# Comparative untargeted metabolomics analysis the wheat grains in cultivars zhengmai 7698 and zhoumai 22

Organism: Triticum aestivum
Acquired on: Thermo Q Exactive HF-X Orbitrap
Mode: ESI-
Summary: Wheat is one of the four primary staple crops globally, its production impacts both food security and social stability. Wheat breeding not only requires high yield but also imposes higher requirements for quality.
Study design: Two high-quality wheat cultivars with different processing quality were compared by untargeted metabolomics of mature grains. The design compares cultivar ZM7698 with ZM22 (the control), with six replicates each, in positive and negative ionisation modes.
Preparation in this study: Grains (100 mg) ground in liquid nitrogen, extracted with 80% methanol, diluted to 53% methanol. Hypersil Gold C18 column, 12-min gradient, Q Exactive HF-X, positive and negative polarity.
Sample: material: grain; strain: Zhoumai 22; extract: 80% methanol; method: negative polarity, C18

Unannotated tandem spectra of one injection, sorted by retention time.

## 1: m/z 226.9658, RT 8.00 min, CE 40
66.993:2 70.998:4 86.993:7 92.995:6 102.988:15 114.988:17 128.997:2 130.983:84 140.996:6 142.993:8 158.978:100 159.003:2 162.999:6 176.998:3 178.994:10 181.073:5 187.002:5 187.019:2 206.989:9 207.009:4 215.193:26

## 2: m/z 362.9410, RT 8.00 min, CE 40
114.988:4 130.983:11 158.978:21 171.102:29 195.139:4 226.966:9 277.217:44 294.215:3 295.228:100 300.998:6 302.988:2 317.209:21 361.201:3

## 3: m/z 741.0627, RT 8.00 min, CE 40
78.958:46 164.839:34 199.143:36 216.269:100 300.978:90 642.952:40

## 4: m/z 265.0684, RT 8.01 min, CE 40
96.959:100

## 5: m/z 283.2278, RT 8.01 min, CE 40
128.985:2 128.997:3 141.092:3 157.090:2 166.994:3 194.989:3 214.995:4 216.924:6 216.945:8 216.969:4 216.993:8 223.003:2 235.002:2 242.990:3 256.091:2 262.996:6 265.191:2 265.221:6 268.042:3 283.228:100

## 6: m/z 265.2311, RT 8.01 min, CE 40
96.959:100

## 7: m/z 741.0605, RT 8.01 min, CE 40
62.419:22 97.861:10 214.567:100 214.592:51 301.009:27

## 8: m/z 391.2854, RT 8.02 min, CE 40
214.779:2 214.814:7 214.852:4 216.916:2 216.935:5 216.957:3 216.987:1 265.152:4 266.989:2 290.192:1 300.985:4 327.274:3 330.985:1 343.267:2 345.285:4 350.987:2 365.316:1 391.286:100

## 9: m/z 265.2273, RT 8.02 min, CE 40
96.959:100 214.767:3

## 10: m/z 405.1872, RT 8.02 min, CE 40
111.128:22 112.985:42 116.929:24 132.979:26 134.962:24 240.992:29 260.999:22 269.214:100 300.978:87 337.205:77 364.993:24 385.006:30

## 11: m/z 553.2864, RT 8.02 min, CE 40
59.071:6 66.955:7 96.959:62 102.957:7 240.780:7 251.156:7 265.148:100 300.991:58 312.087:8 553.283:39

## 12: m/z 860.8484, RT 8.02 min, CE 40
80.054:8 208.867:8 215.814:100 300.975:18 301.008:18 404.239:9

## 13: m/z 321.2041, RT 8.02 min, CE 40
72.071:2 80.931:2 116.929:3 138.892:2 146.962:3 174.956:3 215.748:3 215.786:8 215.825:5 216.992:3 221.760:3 240.993:3 252.991:6 253.217:14 254.988:4 261.000:4 262.778:2 273.188:4 281.013:3 300.958:3 300.991:3 321.205:100

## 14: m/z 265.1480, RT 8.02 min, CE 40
96.959:83 265.148:100

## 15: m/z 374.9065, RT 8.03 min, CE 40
81.034:4 102.956:100 112.985:16 157.185:4 170.946:10 181.152:4 184.947:3 238.934:15 300.961:6 301.005:22 306.987:4 314.991:6 333.319:9 334.995:4 354.990:5

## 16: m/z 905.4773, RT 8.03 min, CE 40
64.978:8 79.115:7 214.795:100 234.255:8 258.147:8 300.265:8 300.995:32 342.152:7 345.405:7 352.077:9

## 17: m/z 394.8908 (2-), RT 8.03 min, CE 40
71.326:3 75.979:3 80.020:3 85.169:3 91.029:3 96.959:53 100.003:3 102.948:21 112.986:3 122.808:3 133.227:3 146.938:23 174.957:4 190.928:29 214.753:8 214.791:17 221.728:7 221.750:7 258.918:7 265.148:100 301.007:4 314.992:4 334.994:4 354.991:4

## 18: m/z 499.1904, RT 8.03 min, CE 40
89.024:10 112.984:100 130.984:18 158.978:55 159.197:9 214.948:10 224.995:9 226.969:36 277.220:28 295.231:31 300.968:23 301.010:35 363.215:76

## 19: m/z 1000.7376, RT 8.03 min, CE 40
74.055:9 78.958:15 206.947:11 279.233:100 298.676:10 300.966:24 301.008:51 710.924:28 1000.741:70

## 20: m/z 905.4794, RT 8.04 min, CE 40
82.998:43 221.748:100 246.067:38 279.236:42 300.964:81 301.013:87 439.979:53 887.455:42

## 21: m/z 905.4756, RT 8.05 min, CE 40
113.115:20 159.199:22 224.814:21 300.971:100 301.015:82 337.368:21 576.839:22 609.081:26 710.265:49 865.860:21

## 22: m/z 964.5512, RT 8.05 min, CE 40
95.078:18 300.992:100 538.079:16 830.095:21

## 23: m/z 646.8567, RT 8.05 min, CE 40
57.734:13 62.388:19 70.614:10 89.005:11 96.693:12 105.352:11 105.670:14 133.358:10 151.849:12 154.487:13 157.589:11 195.576:12 216.479:100 300.994:33

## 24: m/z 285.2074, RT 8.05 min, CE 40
53.051:6 78.958:20 120.961:35 148.956:75 178.993:13 197.004:6 216.947:20 216.992:23 221.193:8 239.205:12 240.988:6 244.986:23 264.994:25 285.211:100

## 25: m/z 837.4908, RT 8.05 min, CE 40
84.031:10 110.869:9 216.093:100 216.114:19 279.235:25 300.976:22 301.011:11 445.474:13

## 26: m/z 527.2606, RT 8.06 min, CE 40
57.076:18 112.986:30 184.807:27 265.150:32 300.970:84 301.014:85 391.291:89 459.273:100

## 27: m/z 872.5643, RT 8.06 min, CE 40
112.985:36 126.131:12 138.943:13 164.939:13 236.738:15 287.176:14 300.989:100 709.579:21

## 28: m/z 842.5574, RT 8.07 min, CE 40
153.150:23 190.922:21 300.972:100 301.016:51 710.288:63

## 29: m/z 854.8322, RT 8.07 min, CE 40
187.832:17 243.941:14 300.961:23 301.002:100 710.292:42 784.497:15

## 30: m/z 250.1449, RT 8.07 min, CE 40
64.056:3 88.101:3 92.096:3 96.053:3 112.985:75 113.988:76 116.153:3 180.034:3 250.145:100

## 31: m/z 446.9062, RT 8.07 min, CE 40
118.965:4 146.960:45 174.930:3 174.955:100 213.871:5 213.897:10 242.943:48 310.930:7

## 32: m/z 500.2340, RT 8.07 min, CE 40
63.904:1 65.998:1 112.986:1 121.017:1 122.025:1 133.041:3 148.028:1 161.023:1 216.081:2 223.054:1 224.061:1 227.970:1 243.158:1 252.067:2 274.985:1 279.120:1 280.126:1 301.010:2 309.131:2 312.118:3 420.812:1 472.229:3 500.234:100

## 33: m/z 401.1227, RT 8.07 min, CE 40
96.959:21 112.984:15 175.061:2 202.994:2 265.148:60 265.220:3 285.188:5 296.999:3 300.982:12 333.138:10 333.205:100 340.991:4 355.184:5 360.991:3 380.995:2

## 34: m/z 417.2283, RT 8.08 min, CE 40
56.917:7 64.093:8 98.001:22 102.957:10 112.947:8 152.995:8 280.925:9 300.990:57 356.995:9 376.996:13 399.223:17 417.226:100

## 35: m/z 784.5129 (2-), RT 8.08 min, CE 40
152.995:70 181.283:23 221.725:43 221.747:45 279.233:58 281.248:100 300.982:68 301.041:24 360.665:19 697.485:77 784.515:59 993.486:22 1096.241:21 1363.529:24

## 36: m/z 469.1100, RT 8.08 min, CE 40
75.910:4 96.959:24 112.984:37 248.178:4 248.963:6 265.148:75 266.929:4 292.007:5 300.998:20 333.137:24 333.205:100 401.193:9

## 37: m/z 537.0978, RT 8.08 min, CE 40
65.016:8 94.129:8 96.960:30 112.985:51 125.097:8 180.974:8 220.935:33 248.963:22 265.147:82 333.136:39 333.205:100 401.199:25

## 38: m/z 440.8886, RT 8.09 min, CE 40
146.960:70 159.155:10 174.955:100 236.951:8 300.969:33 301.012:41 304.913:91 372.282:10 396.299:14

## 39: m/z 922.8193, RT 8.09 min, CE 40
130.017:6 213.959:100 217.221:6 300.972:21 301.015:14 420.821:6 433.124:6 593.646:6 651.974:5

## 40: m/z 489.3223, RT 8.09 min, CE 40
60.089:11 99.008:11 120.962:15 148.956:100 216.945:24 244.763:11 284.935:43 300.993:71 399.228:11 461.437:12 489.326:81

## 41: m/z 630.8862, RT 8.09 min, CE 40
64.017:45 221.747:92 300.977:100 301.018:51 413.365:50

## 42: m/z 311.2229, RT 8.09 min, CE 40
118.965:5 146.960:34 174.955:59 242.943:4 249.222:44 267.233:2 293.212:22 311.223:100

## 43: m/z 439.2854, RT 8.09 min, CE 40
122.036:1 135.044:3 166.924:1 300.979:3 353.287:1 359.000:1 369.280:3 379.264:2 395.296:6 397.274:4 421.203:2 439.285:100

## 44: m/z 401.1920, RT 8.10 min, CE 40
96.959:7 112.984:7 214.103:23 265.148:22 265.222:5 285.188:4 287.203:2 300.997:6 333.138:6 333.159:3 333.205:100 355.186:3

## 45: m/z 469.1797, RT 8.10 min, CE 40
89.064:3 96.959:13 112.984:25 160.198:2 180.974:3 264.992:3 265.148:42 265.220:3 301.003:16 333.138:15 333.205:100 401.197:9

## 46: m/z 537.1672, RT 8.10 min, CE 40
96.960:14 107.049:5 112.984:40 137.956:5 138.922:4 180.974:6 206.874:5 211.982:5 212.005:5 214.160:6 214.181:76 236.273:5 248.962:9 255.727:4 265.147:47 271.103:6 274.882:4 301.002:19 333.139:21 333.205:100 401.198:18 469.186:7

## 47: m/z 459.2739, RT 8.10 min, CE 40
56.915:13 102.956:14 149.013:16 165.058:37 214.151:55 214.191:58 214.260:13 221.757:21 300.991:43 391.283:100 399.223:17

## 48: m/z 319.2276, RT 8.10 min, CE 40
59.013:6 79.043:5 92.995:6 112.985:84 113.989:7 114.989:54 116.995:8 134.867:5 167.109:10 179.109:16 214.995:8 232.986:8 257.229:11 278.959:6 278.991:19 290.990:7 298.999:5 300.969:24 301.013:29 301.219:8 319.228:100

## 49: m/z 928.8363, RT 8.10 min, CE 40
131.028:10 213.907:69 213.933:100 228.173:11 300.998:43 444.971:10 616.984:10

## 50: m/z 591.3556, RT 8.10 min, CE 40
56.023:10 112.985:85 114.989:18 248.963:29 250.967:21 300.983:100 551.573:12

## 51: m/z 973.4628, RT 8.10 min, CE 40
233.233:24 300.971:100 301.014:79 344.213:23 486.438:24 585.322:23 710.390:49
